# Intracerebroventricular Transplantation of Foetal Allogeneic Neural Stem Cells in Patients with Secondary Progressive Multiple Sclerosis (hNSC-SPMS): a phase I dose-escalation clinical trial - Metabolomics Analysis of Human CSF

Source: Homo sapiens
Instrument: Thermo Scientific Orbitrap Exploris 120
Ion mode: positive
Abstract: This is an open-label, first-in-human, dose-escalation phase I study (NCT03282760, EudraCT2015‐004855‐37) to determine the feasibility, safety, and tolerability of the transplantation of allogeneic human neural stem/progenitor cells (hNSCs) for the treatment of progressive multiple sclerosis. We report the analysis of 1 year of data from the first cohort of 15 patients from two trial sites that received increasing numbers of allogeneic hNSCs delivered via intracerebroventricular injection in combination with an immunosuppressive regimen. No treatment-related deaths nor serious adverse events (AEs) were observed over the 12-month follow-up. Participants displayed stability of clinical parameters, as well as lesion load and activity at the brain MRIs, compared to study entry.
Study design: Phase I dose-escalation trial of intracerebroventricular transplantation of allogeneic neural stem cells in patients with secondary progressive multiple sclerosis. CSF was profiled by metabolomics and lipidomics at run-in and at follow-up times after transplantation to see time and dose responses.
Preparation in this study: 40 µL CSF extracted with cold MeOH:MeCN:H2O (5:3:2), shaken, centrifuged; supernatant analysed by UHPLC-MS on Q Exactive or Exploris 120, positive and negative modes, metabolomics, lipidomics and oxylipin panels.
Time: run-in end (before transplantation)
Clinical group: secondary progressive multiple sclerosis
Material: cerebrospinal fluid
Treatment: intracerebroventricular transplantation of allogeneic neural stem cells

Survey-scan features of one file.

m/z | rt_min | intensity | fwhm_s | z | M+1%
225.0429 | 3.31 | 1.8e5 | 2 | - | -
69.0447 | 3.31 | 1.5e5 | 3 | - | -
651.1226 | 3.32 | 5.4e5 | 3 | - | -
640.1450 | 3.32 | 3.9e5 | 2 | 1 | 26
429.0891 | 3.32 | 3.3e5 | 3 | 1 | 41
80.0370 | 3.32 | 2.4e5 | 4 | - | -
520.1398 | 3.32 | 2.0e5 | 2 | - | -
382.0449 | 3.32 | 1.6e5 | 4 | - | -
79.0291 | 3.32 | 2.2e5 | 3 | - | -
811.6037 | 3.32 | 1.2e5 | 1 | - | -
88.1122 | 3.33 | 9.7e4 | 2 | - | -
102.1279 | 3.33 | 1.8e5 | 2 | - | -
537.1501 | 3.33 | 1.7e5 | 2 | - | -
447.0998 | 3.33 | 1.5e5 | 1 | - | -
667.1765 | 3.33 | 1.3e5 | 2 | - | -
105.9537 | 3.33 | 1.3e5 | 2 | - | -
145.9792 | 3.33 | 7.8e4 | 2 | - | -
80.0495 | 3.33 | 5.2e5 | 3 | - | -
707.1691 | 3.33 | 4.8e5 | 2 | - | -
103.9556 | 3.33 | 2.3e5 | 4 | - | -
114.0735 | 3.33 | 2.3e5 | 2 | - | -
702.2143 | 3.33 | 2.1e5 | 2 | 1 | 66
627.1193 | 3.33 | 1.6e5 | 1 | - | -
719.2055 | 3.33 | 1.5e5 | 1 | 1 | 49
913.1973 | 3.33 | 1.0e5 | 1 | - | -
213.1417 | 3.33 | 8.7e4 | 1 | - | -
100.1122 | 3.33 | 7.2e4 | 2 | - | -
184.9855 | 3.33 | 5.4e4 | 1 | - | -
554.1763 | 3.34 | 7.4e5 | 2 | 1 | 39
123.9645 | 3.34 | 3.1e5 | 2 | - | -
709.1673 | 3.34 | 2.0e5 | 2 | - | -
487.1091 | 3.34 | 1.8e5 | 21 | - | -
912.1977 | 3.34 | 9.5e4 | 1 | - | -
170.0964 | 3.34 | 8.2e4 | 2 | - | -
728.1438 | 3.34 | 6.8e4 | 1 | - | -
688.1620 | 3.34 | 6.5e4 | 1 | - | -
688.1802 | 3.34 | 5.6e4 | 1 | - | -
743.1757 | 3.34 | 5.1e4 | 1 | - | -
705.2108 | 3.34 | 4.9e4 | 1 | - | -
881.2640 | 3.34 | 4.6e4 | 2 | - | -
